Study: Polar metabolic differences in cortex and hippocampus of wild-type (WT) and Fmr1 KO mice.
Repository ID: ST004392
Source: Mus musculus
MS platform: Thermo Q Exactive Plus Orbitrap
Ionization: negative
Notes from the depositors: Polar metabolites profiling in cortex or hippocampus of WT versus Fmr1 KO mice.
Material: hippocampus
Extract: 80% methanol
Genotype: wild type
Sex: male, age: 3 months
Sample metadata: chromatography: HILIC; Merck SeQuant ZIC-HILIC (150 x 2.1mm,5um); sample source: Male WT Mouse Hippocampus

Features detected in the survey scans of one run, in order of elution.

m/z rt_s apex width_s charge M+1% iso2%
106.980 371 3.0e5 9 - - -
98.023 371 1.4e5 33 - - -
264.060 371 1.1e5 20 1 13 -
187.061 371 5.0e4 12 - - -
119.034 373 3.4e5 19 - - -
83.024 373 3.2e5 10 - - -
145.051 373 2.4e5 13 - - -
91.029 373 2.0e5 13 - - -
110.035 373 1.7e5 19 - - -
82.028 373 1.6e5 23 - - -
123.055 373 1.0e5 13 - - -
82.040 373 9.3e4 13 - - -
124.050 373 6.3e4 12 - - -
86.023 373 5.8e4 23 - - -
95.024 373 5.2e4 7 - - -
96.055 373 4.2e4 12 - - -
377.049 374 2.7e5 29 - - -
137.035 374 1.4e5 22 - - -
336.079 374 4.8e4 19 - - -
106.980 377 4.4e5 6 - - -
126.904 377 3.3e5 23 - - -
125.990 377 2.0e5 20 - - -
121.051 377 8.6e4 6 - - -
81.044 377 8.2e4 19 - - -
93.044 377 7.8e4 20 - - -
152.046 377 5.2e4 17 - - -
93.008 377 4.9e4 16 - - -
272.972 377 2.9e5 12 - - -
222.098 378 3.1e5 28 - - -
78.958 378 1.3e5 7 - - -
348.097 378 8.1e4 16 1 25 -
96.976 378 7.3e4 7 - - -
298.957 378 6.0e4 10 - - -
378.053 378 4.5e4 26 - - -
138.019 378 4.5e4 104 - - -
376.934 380 8.4e4 22 1 17 -
110.984 380 6.7e4 30 - - -
146.972 380 6.2e4 19 - - -
333.003 380 5.3e4 17 - - -
164.115 380 4.9e4 76 - - -
476.108 380 1.3e5 16 1 18 -
317.018 381 4.4e5 20 - - -
315.003 381 2.4e5 16 1 10 -
207.003 381 6.1e4 25 - - -
432.075 382 4.3e4 16 - - -
163.060 383 4.5e5 19 1 8 -
146.081 383 2.5e5 19 - - -
144.957 383 5.1e4 19 - - -
124.946 383 4.9e4 16 - - -
155.045 384 4.0e5 26 1 10 -
184.960 384 1.8e5 357 - - -
158.045 384 6.9e4 20 - - -
265.044 384 4.9e4 17 - - -
318.022 384 4.3e4 20 - - -
369.061 385 1.1e5 15 1 19 -
350.109 386 1.9e5 36 - - -
346.081 386 8.4e4 20 - - -
180.033 386 4.2e4 16 - - -
277.025 387 1.2e5 13 - - -
359.077 387 9.1e4 14 1 13 -
189.087 387 6.5e4 35 - - -
215.056 387 6.4e4 20 - - -
127.075 387 6.2e4 95 - - -
153.029 389 1.6e5 17 - - -
391.572 389 1.2e5 32 - - -
77.968 389 6.9e4 125 - - -
128.070 390 6.8e4 23 - - -
147.029 391 2.4e5 30 - - -
85.028 391 2.1e5 42 - - -
111.008 391 1.9e5 35 - - -
114.055 391 1.8e5 7 - - -
94.037 391 1.4e5 377 - - -
190.071 391 9.0e4 20 - - -
233.078 393 8.2e4 18 - - -
78.965 393 5.2e4 114 - - -
784.151 394 3.4e5 33 1 31 -
195.044 394 7.6e4 22 - - -
90.026 396 2.8e5 7 - - -
455.098 396 1.5e5 30 - - -
250.072 396 1.1e5 16 - - -
145.051 396 1.1e5 6 - - -
143.045 396 7.0e4 22 - - -
336.899 396 4.8e4 36 - - -
188.100 396 4.4e4 35 - - -
273.109 396 4.3e4 13 - - -
194.939 396 4.2e4 25 - - -
113.034 396 4.2e4 88 - - -
142.997 397 3.0e5 6 - - -
85.028 397 2.4e5 6 - - -
170.996 397 1.7e5 49 - - -
95.979 397 1.4e5 135 - - -
187.097 399 3.8e5 38 - - -
159.029 399 3.4e5 19 1 8 -
96.976 399 1.1e5 94 - - -
152.022 399 9.9e4 20 - - -
258.921 399 6.0e4 52 - - -
308.099 400 6.5e4 19 - - -
279.099 400 6.0e4 26 - - -
121.028 402 3.1e5 27 - - -
99.007 402 2.4e5 46 - - -
